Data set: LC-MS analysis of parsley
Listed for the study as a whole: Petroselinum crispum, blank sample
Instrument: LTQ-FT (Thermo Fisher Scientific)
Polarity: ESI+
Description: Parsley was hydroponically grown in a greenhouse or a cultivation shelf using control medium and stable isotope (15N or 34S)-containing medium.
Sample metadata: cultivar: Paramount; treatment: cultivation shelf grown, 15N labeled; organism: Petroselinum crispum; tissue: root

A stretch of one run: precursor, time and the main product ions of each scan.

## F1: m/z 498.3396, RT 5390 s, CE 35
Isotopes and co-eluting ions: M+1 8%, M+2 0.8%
479.445 ... 10000
185.022 ... 3440
480.560 ... 3193

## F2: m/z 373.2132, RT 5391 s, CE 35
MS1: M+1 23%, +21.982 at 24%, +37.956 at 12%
184.940 ... 10000
142.947 ... 1349

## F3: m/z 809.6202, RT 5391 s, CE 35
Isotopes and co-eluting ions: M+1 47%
497.459 ... 10000
419.445 ... 1724

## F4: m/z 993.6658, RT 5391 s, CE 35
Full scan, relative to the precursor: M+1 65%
497.483 ... 10000
479.549 ... 4119
496.595 ... 742
601.489 ... 670
511.564 ... 572

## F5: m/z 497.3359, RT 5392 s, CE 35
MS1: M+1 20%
479.435 ... 10000
185.035 ... 2834

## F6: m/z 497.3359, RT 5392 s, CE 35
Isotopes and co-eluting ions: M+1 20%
479.468 ... 10000
185.043 ... 3865
480.454 ... 3689

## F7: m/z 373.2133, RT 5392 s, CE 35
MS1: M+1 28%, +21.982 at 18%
184.972 ... 10000
143.042 ... 1411

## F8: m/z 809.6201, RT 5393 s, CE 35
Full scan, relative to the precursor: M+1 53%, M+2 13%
497.438 ... 10000
419.373 ... 1321
313.305 ... 950

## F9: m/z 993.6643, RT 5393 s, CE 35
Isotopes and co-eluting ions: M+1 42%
497.481 ... 10000
479.579 ... 2729
496.561 ... 911
511.491 ... 718
478.976 ... 554
601.199 ... 455

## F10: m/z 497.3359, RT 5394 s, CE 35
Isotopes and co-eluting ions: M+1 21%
479.499 ... 10000
185.047 ... 3154

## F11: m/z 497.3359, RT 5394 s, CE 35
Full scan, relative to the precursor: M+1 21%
479.408 ... 10000
185.043 ... 3828
480.540 ... 3647

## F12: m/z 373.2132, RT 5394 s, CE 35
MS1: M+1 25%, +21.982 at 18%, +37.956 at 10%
184.987 ... 10000
143.062 ... 1399
